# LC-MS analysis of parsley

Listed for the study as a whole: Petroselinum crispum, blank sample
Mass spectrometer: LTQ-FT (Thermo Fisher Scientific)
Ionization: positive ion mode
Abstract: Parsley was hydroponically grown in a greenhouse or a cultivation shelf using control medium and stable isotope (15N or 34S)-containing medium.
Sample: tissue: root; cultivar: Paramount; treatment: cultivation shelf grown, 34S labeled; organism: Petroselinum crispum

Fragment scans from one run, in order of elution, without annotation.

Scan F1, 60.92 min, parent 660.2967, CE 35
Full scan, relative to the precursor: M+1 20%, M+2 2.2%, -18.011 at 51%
513.2989/2.9
628.4161/7.6
642.2628/100.0

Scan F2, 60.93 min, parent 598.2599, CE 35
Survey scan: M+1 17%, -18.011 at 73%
234.2520/4.6
318.3254/2.8
388.4573/2.9
404.4573/2.9
406.3370/7.1
418.6785/4.1
433.3221/13.9
437.4534/4.8
451.3701/100.0
469.3593/17.5
475.2916/10.8
523.3876/12.6
547.9753/3.5
552.3196/5.7
562.3487/4.0
566.3334/81.9
579.5485/6.5
580.3621/65.8

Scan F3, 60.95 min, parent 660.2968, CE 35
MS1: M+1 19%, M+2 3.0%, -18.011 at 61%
513.2647/1.8
586.9839/1.0
628.2537/6.8
642.2989/100.0

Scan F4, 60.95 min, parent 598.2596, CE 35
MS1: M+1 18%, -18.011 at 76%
211.0701/4.2
230.0861/3.1
277.2237/3.4
318.2509/13.8
406.3412/7.7
419.3672/4.3
433.2153/17.5
437.2941/10.3
451.2597/98.1
469.2213/29.8
475.2707/12.9
493.4858/4.5
523.4263/13.2
548.2234/3.3
554.0640/6.7
562.2695/6.0
566.2383/100.0
580.2790/91.7

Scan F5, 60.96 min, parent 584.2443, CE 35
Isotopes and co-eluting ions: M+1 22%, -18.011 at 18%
274.0755/34.8
275.1791/5.2
293.2517/14.7
311.2900/16.4
340.3422/4.6
381.2257/17.5
419.3268/4.4
437.2720/87.0
438.2773/17.7
455.2817/58.8
456.2383/16.7
491.3856/4.8
495.3896/3.7
509.3217/9.7
510.2664/17.4
511.3135/5.3
566.2883/100.0
567.3361/26.2

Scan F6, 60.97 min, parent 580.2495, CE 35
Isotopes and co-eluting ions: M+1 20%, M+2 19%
404.3145/1.1
433.2709/38.1
487.3240/1.1
505.2806/1.2
535.2526/1.0
561.6345/11.6
562.3122/100.0
570.8491/1.1

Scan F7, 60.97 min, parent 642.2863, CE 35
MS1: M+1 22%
310.2906/3.1
333.3617/19.3
378.0286/4.1
463.2913/47.2
477.4404/14.5
481.3199/97.1
495.2966/86.9
496.2233/4.9
513.3071/100.0
567.4083/49.4
592.0760/2.8
593.1169/2.8
609.8132/2.8
610.4894/13.7
623.3887/39.4
624.3163/46.4
629.9813/2.5
633.0434/3.5

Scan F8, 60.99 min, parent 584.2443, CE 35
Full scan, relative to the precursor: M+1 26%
199.0765/3.9
274.0754/36.5
293.1927/11.0
311.1340/19.4
340.4073/4.4
381.2329/15.1
419.4183/4.3
423.2272/3.3
437.2603/55.3
438.3842/13.6
455.2330/35.4
456.2979/12.3
491.3864/4.2
509.3102/7.8
510.2408/18.4
511.3911/3.2
566.2693/100.0
567.2756/22.7

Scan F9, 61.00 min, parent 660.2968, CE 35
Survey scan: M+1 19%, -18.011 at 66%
513.1479/1.5
628.3214/7.8
642.2843/100.0

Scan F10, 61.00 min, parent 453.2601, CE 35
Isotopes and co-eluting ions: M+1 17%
159.0783/1.4
275.0126/2.6
404.2264/26.1
418.2648/1.2
435.3036/100.0
436.2332/10.8

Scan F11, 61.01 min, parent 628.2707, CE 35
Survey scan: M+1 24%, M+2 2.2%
320.2842/1.2
463.2745/10.7
464.2880/12.3
481.2746/94.3
482.3073/100.0
483.3480/1.4
499.2207/30.3
500.2802/25.5
553.3229/13.2
554.4586/15.3
610.4518/2.8
611.3928/7.6

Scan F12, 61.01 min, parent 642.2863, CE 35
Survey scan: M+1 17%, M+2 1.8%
310.1978/2.2
333.1961/20.1
378.2007/3.6
406.1575/2.5
463.2853/41.6
477.3395/22.5
481.2617/100.0
495.3219/78.9
513.2895/87.1
567.4410/48.7
574.3356/3.8
591.4424/2.4
592.1786/5.9
606.3663/2.5
610.3626/18.2
623.3564/37.2
624.3634/38.2
625.2716/2.3

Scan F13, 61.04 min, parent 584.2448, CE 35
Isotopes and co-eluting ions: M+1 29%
199.1258/3.0
274.1160/35.4
275.2693/2.7
293.1873/13.9
311.2104/20.4
340.3890/5.8
381.2241/16.9
419.2996/5.1
437.2674/41.6
438.3716/7.9
455.2849/23.3
456.3277/8.2
491.3085/3.8
509.3448/4.4
510.2829/17.5
548.2968/3.3
566.2784/100.0
567.3286/17.6

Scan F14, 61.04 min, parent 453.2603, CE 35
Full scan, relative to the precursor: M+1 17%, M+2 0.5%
159.0065/1.7
275.2228/3.2
403.4726/3.1
404.2358/26.1
418.1840/1.5
435.2876/100.0
436.2174/11.2

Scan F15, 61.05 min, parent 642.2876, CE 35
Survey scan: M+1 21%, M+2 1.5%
333.2811/18.3
361.3528/3.4
378.2385/4.1
463.2554/66.8
477.4277/26.0
480.7946/7.5
481.3946/100.0
495.2905/95.1
512.6824/12.0
513.3795/91.9
549.4401/2.9
567.4410/48.4
592.2905/3.8
593.1763/6.3
610.3969/15.1
623.3642/42.2
624.4446/59.8
625.4043/6.4

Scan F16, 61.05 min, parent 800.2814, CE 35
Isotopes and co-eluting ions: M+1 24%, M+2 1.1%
506.2559/4.3
550.3487/1.9
568.2376/3.6
578.4199/1.5
579.3306/1.4
595.6997/4.8
596.3047/15.3
653.3328/16.2
669.6251/1.7
671.2016/100.0
725.2774/6.6
781.3574/2.0
782.3768/8.0

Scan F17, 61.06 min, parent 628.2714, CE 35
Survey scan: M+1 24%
310.2443/1.1
388.9061/1.1
463.3498/6.9
464.3304/13.3
481.2598/90.3
482.2924/100.0
499.1966/20.4
500.2308/23.4
553.3737/13.9
554.3419/15.0
610.3276/2.5
611.3749/6.5

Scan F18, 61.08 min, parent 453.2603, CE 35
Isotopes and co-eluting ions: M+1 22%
159.0780/1.8
275.2690/2.6
403.4131/3.1
404.3527/25.7
435.3184/100.0
436.2652/10.6

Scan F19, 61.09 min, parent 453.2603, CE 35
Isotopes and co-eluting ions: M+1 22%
159.0722/3.1
263.2033/1.0
275.2426/2.8
276.3163/1.3
404.2274/29.1
405.2776/16.0
418.3868/1.4
435.3164/100.0
436.2761/83.3
437.2799/7.4

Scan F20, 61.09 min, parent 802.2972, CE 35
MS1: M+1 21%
439.1877/2.8
493.4190/7.6
569.4432/3.0
570.3217/2.3
580.3116/6.2
581.3146/3.4
596.1796/2.4
597.4639/11.6
598.3897/21.2
654.1686/6.8
655.2980/35.0
671.3578/7.2
672.4417/49.6
673.2773/100.0
726.5557/3.3
727.4185/7.7
783.4097/7.0
784.3558/30.0

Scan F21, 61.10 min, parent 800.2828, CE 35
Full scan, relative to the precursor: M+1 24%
377.2097/2.3
437.1372/1.6
455.3903/1.5
491.4000/1.5
493.2227/1.4
506.2507/6.7
568.3386/5.3
578.4072/5.1
595.6053/3.8
596.3136/30.4
652.5037/1.9
653.3533/20.9
671.2012/100.0
724.1779/1.7
725.2673/10.8
763.2571/1.6
781.4254/2.7
782.3696/8.4

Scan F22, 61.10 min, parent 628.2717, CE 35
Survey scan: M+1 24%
319.2475/1.6
463.4110/10.4
464.3661/13.8
481.3049/82.9
482.3216/100.0
499.2532/24.5
500.2583/31.3
553.3758/9.6
554.3549/17.8
610.8187/5.4
611.4379/6.3

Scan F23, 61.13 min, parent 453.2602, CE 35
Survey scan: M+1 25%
159.0310/2.5
275.3093/2.4
404.2083/27.4
405.2317/12.8
418.3961/1.1
435.3383/100.0
436.2752/63.0
437.1694/5.2

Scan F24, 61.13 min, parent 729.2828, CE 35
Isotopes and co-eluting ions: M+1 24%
366.2919/1.3
513.3894/1.0
564.2757/1.1
565.2275/1.5
582.2414/100.0
583.2432/4.3
598.4800/1.6
599.5215/9.7
600.3162/77.4
710.2925/9.5
711.3903/8.5

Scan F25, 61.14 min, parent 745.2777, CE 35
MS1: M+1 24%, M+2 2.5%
356.2747/1.4
451.2375/1.6
493.4009/4.0
553.8239/1.5
580.2199/1.3
596.5068/2.4
597.4905/13.1
598.3334/67.5
599.2701/2.6
614.2042/2.1
615.4855/17.2
616.3093/100.0
669.3286/1.2
726.2680/6.5
727.3878/13.3

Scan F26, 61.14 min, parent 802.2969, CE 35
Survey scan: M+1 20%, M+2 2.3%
377.2399/2.5
379.2307/2.3
439.3220/2.4
493.3723/7.6
570.3406/2.5
580.2623/5.9
581.3214/4.7
597.3807/9.2
598.3647/17.9
654.3477/6.8
655.3276/30.8
671.4069/5.9
672.4073/37.0
673.2971/100.0
726.6845/6.0
727.4390/5.9
783.4219/6.3
784.3468/28.7

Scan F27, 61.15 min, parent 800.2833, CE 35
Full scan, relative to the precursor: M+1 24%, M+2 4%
377.1860/2.8
433.3712/1.1
455.4960/1.2
477.3275/1.4
505.4150/1.1
506.2531/8.5
550.2984/1.1
568.2744/2.2
578.4159/3.7
595.6404/1.9
596.3318/22.7
653.3882/20.3
654.3502/1.1
669.3926/1.3
671.2227/100.0
725.3661/10.7
782.4306/15.5
784.2783/1.1

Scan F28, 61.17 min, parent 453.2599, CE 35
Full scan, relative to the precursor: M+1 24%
159.0724/1.6
275.3114/2.4
404.2566/26.5
405.2467/6.7
435.3610/100.0
436.2617/37.8
437.1696/2.6

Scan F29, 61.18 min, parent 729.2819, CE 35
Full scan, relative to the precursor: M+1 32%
366.2375/1.1
513.2610/1.1
565.2866/1.4
580.3958/1.6
581.6246/13.4
582.3776/100.0
583.2703/4.1
598.4699/1.4
600.2341/99.1
710.3031/9.1
711.3447/9.7

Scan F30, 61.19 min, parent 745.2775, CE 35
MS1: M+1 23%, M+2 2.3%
356.3915/1.4
493.2623/1.6
580.3602/1.0
596.6175/1.2
597.6492/7.8
598.3354/35.4
599.2078/2.9
614.4019/1.9
615.4161/10.4
616.3190/100.0
700.2429/1.1
726.2373/3.5
727.4381/10.7

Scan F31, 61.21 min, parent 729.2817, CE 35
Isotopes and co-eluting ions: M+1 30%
366.2542/1.4
565.3670/1.5
580.3303/1.1
582.2491/100.0
583.3063/5.0
598.3947/1.0
600.2366/90.4
710.2631/7.8
711.3591/9.2

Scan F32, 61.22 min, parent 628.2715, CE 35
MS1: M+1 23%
463.3125/14.8
481.2787/100.0
482.1502/1.4
499.1754/28.3
553.3288/16.0
609.7492/1.7
610.3679/2.9

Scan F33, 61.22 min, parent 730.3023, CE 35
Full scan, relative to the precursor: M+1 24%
274.1587/3.0
366.2404/1.9
421.3850/1.2
439.0698/1.0
513.4180/1.2
565.3931/1.4
582.3508/97.2
583.3423/29.1
584.2885/1.4
600.2784/100.0
601.2850/24.0
646.3989/3.2
676.3448/1.4
694.2744/2.0
711.2871/10.9
712.2360/13.9

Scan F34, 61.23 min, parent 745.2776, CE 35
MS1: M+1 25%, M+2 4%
356.2663/1.2
493.2221/1.7
529.3378/1.3
554.5561/1.0
597.4621/5.8
598.3216/38.3
599.1938/2.6
614.6804/2.2
615.5639/16.8
616.3892/100.0
700.2150/1.5
709.3561/1.8
726.4148/2.9
727.3261/9.6

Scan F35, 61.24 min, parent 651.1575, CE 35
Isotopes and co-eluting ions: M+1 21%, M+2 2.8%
271.1680/100.0
403.1555/2.1
433.1549/6.0
475.1786/3.5
501.2010/1.7
519.1990/64.1
565.2580/6.9
586.5347/1.1
607.1031/1.2
632.3730/1.5
633.2327/1.8

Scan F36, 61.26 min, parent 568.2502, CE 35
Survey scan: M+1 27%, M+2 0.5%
259.2599/2.7
271.1429/4.1
274.0772/3.4
277.2391/3.0
292.2162/2.8
293.2284/2.7
295.2868/3.0
318.2027/9.3
336.1900/2.9
346.2108/3.8
388.3312/6.4
403.2556/11.8
421.2477/78.9
439.1645/100.0
475.3441/8.8
492.3372/4.3
493.3038/26.8
550.1823/62.3

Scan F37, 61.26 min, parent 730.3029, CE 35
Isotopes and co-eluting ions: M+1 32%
238.1488/2.2
274.1338/5.5
366.3242/1.5
420.8615/1.4
421.4711/2.1
439.1282/1.9
565.3100/1.4
582.3588/91.3
583.3400/26.9
600.3022/100.0
601.3174/23.0
646.3117/5.8
676.3260/2.2
693.4786/1.2
694.2354/4.0
711.4844/15.5
712.3278/20.2

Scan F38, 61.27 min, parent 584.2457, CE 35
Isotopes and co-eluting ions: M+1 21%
259.1038/6.0
274.1069/25.0
293.2488/9.8
308.1194/4.3
311.3537/18.3
340.3753/4.8
381.2363/15.1
419.3165/8.6
437.3988/56.9
455.2274/35.9
456.2228/4.2
491.2986/7.9
509.2938/20.3
510.3324/15.6
538.3427/4.1
548.2219/16.3
565.8539/64.2
566.4814/100.0

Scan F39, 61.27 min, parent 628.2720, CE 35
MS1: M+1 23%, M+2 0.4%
319.1817/1.2
463.3118/13.2
481.2878/100.0
482.1653/2.0
499.2496/33.2
553.4094/18.1
610.2653/5.1

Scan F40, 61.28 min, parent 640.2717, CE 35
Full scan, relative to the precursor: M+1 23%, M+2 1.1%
217.0331/15.0
217.9936/2.8
235.1542/4.4
253.1262/10.4
275.2897/3.2
289.1478/3.5
318.3094/5.2
346.1703/6.7
406.3534/13.5
447.4097/3.0
475.2870/55.3
479.2504/3.0
492.2840/3.0
493.3472/49.3
511.2597/7.4
578.4435/5.9
604.3732/4.7
622.2361/100.0

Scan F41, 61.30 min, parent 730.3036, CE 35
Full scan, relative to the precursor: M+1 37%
238.0199/4.5
256.1227/2.1
274.0421/11.8
366.2631/1.3
403.4053/2.4
421.3468/5.9
439.1381/3.7
565.3412/1.5
582.3618/95.9
583.3668/29.6
600.3008/100.0
601.2874/24.0
646.3494/12.9
676.2123/6.3
693.4297/2.1
694.3495/6.8
711.4367/16.3
712.2943/38.4

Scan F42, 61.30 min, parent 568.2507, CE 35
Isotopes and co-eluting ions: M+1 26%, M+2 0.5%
259.1979/4.1
271.1070/4.7
274.1923/4.1
277.1646/4.5
295.2959/6.2
318.2301/13.3
336.2849/3.6
346.3441/3.8
388.2487/8.8
403.2641/15.1
406.3530/4.0
421.2127/99.0
439.2657/100.0
475.3961/14.0
493.4118/30.3
532.2912/5.6
550.1682/91.3
558.4024/3.8

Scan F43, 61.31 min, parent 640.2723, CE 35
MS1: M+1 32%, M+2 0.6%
217.0437/15.3
218.0301/4.6
234.9987/4.4
236.0676/2.3
253.0280/12.0
275.2397/4.2
277.2316/2.6
289.1288/4.0
318.2903/7.1
346.1702/7.8
406.3304/15.7
447.3850/2.7
475.2762/58.1
493.3475/52.2
511.1381/5.2
578.4812/4.1
604.3480/4.4
622.2779/100.0

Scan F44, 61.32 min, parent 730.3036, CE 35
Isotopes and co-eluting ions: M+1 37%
238.1066/9.0
256.0163/5.4
274.0393/25.7
275.2335/3.3
403.3408/5.5
421.3329/12.7
439.0530/9.8
582.4792/8.0
583.3734/28.3
584.3426/5.5
600.2530/6.4
601.2961/30.2
602.3852/3.5
646.2684/20.9
676.2486/11.5
694.1985/16.3
712.2353/100.0
713.2154/9.3

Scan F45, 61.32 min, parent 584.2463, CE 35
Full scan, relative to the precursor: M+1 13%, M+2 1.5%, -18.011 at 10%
259.2505/5.1
274.1773/17.0
293.1396/7.3
308.1633/9.3
311.2344/11.4
381.3257/13.7
404.2108/7.0
419.4409/10.7
437.2554/63.3
454.5569/10.2
455.2752/19.9
491.4257/7.7
509.2426/26.3
510.2649/7.7
548.3546/24.7
565.4321/28.2
566.4042/100.0
567.3892/5.5

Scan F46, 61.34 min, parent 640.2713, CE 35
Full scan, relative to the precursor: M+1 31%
217.0593/17.9
218.0196/6.4
235.0587/5.0
253.0818/12.0
275.2919/5.0
277.2867/3.2
289.0970/4.5
318.2278/9.1
346.1759/7.8
406.3864/15.6
447.3702/3.1
475.2991/66.1
493.3115/51.7
511.1210/4.8
578.2856/5.7
604.4469/4.2
621.6758/9.0
622.3351/100.0

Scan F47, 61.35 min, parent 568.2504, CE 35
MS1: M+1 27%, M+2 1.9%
271.0926/5.6
274.0423/10.3
275.2112/5.1
277.2363/6.3
293.2275/5.5
295.2167/6.0
318.2780/12.8
346.3174/5.1
388.3951/13.5
403.2700/21.0
406.2153/9.3
421.2703/95.8
438.7339/40.4
439.3681/89.6
475.4022/12.8
493.3538/38.7
549.4123/18.1
550.2767/100.0

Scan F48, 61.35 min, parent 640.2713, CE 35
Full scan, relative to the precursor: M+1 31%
217.0245/19.8
218.0936/7.9
235.0902/5.4
235.9745/4.2
253.0785/15.5
275.2217/4.8
277.2053/4.2
318.2471/7.2
346.0668/9.9
406.3226/13.5
407.3864/4.9
475.3112/60.4
476.3813/27.4
493.2601/56.2
494.2785/21.6
511.1520/8.2
622.3168/100.0
623.3400/57.0

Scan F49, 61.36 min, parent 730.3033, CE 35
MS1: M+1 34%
238.0643/7.9
256.1188/5.0
274.0419/24.8
275.1675/3.6
403.3233/4.3
421.2513/12.2
439.0626/10.4
582.3480/3.9
583.3676/16.8
584.4274/2.6
600.3085/3.7
601.3226/19.3
602.4240/2.5
646.2725/22.1
676.3083/8.5
694.1983/17.8
712.2424/100.0
713.3087/8.9

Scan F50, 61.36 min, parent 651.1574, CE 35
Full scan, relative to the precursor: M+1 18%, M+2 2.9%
271.1409/100.0
403.2034/3.0
433.2120/4.8
475.2003/3.2
519.2072/70.4
565.2182/5.5
632.1396/1.3
633.0798/2.9

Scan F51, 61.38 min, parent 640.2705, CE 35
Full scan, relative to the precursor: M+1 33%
217.0856/19.9
218.0269/7.4
235.0477/4.9
253.0392/14.2
275.2731/3.5
289.0688/4.2
318.2336/7.8
346.1739/7.9
406.2036/18.8
475.3077/57.7
476.2997/11.1
493.2950/56.9
494.3459/10.5
511.1363/5.8
578.4437/5.1
604.3547/3.4
622.3091/100.0
623.2906/29.4

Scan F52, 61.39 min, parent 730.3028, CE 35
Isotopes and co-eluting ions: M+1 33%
238.1411/7.4
256.0823/4.2
274.0650/24.1
275.1426/3.4
277.2886/2.4
403.2711/4.4
421.2463/11.0
439.0134/9.9
582.3286/2.4
583.3882/11.5
584.3467/2.3
600.4490/2.4
601.3321/12.4
646.2880/20.1
676.2802/11.4
694.2357/16.9
712.2434/100.0
713.3033/8.3

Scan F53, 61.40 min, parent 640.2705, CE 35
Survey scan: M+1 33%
217.0577/14.0
218.0999/13.9
253.1478/9.9
333.2995/21.5
407.3412/14.9
463.3466/40.6
475.2851/18.0
476.3109/49.6
477.4108/43.6
481.3371/72.7
493.4340/20.7
494.3039/45.9
495.2907/100.0
513.3409/70.7
567.4573/39.7
610.3222/12.9
623.3137/91.3
624.4191/68.2

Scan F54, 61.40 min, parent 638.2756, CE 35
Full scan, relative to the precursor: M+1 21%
216.1164/3.7
217.0386/9.9
233.1063/5.5
251.1139/9.5
273.1580/3.7
287.1836/4.4
316.3233/5.9
318.3371/1.8
346.0729/5.9
358.3079/1.7
404.3807/11.9
445.3445/2.4
473.3091/48.8
491.3039/49.4
509.1973/1.9
576.5215/3.9
602.4923/4.0
620.3598/100.0

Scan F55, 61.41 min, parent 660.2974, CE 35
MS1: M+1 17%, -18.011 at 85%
628.3289/5.4
642.2381/100.0

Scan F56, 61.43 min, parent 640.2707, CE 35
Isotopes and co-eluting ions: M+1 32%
217.0423/15.3
218.0676/5.1
235.1373/4.0
253.0916/10.6
275.0790/4.5
277.2668/3.6
289.1313/4.3
318.2487/7.5
346.2495/7.4
406.2427/15.0
475.3058/56.1
476.3546/6.2
493.2778/51.2
494.2505/6.1
511.1335/5.9
578.4387/4.2
622.3146/100.0
623.3839/14.4

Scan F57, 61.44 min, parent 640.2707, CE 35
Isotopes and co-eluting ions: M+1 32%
217.0539/12.4
218.1327/10.2
253.0967/11.5
333.3319/12.2
407.2665/11.6
463.3933/29.3
475.3859/16.3
476.3293/47.8
477.3719/24.6
481.3622/49.3
493.5532/16.0
494.3277/38.5
495.2994/67.2
513.2500/47.5
567.3591/23.5
610.3068/9.5
623.3290/100.0
624.3580/46.8

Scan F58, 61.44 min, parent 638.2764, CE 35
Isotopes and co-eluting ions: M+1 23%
216.1347/4.1
217.1179/12.8
233.0590/3.3
251.1858/11.4
273.1297/2.5
275.1623/2.6
287.1687/5.9
316.3331/6.6
346.1830/6.5
404.3076/14.6
445.2361/2.7
473.3141/55.3
491.3528/51.1
509.2917/5.0
576.5946/3.6
602.3713/3.3
606.4374/2.5
620.3421/100.0

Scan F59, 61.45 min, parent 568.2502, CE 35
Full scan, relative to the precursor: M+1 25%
181.0261/3.1
274.1826/3.9
275.1548/1.9
277.2810/2.8
310.1844/1.7
318.3247/3.4
388.2504/4.0
403.2375/6.0
404.2249/2.8
406.2586/4.8
421.2812/100.0
422.2985/20.9
439.1232/27.3
440.2572/3.5
475.2629/3.4
493.2889/9.4
550.3101/43.9
551.3586/7.7

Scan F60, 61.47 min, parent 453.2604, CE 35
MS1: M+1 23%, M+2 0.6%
158.9696/1.4
275.2563/2.0
403.8066/7.1
404.4144/14.3
435.3548/100.0
436.2285/8.7
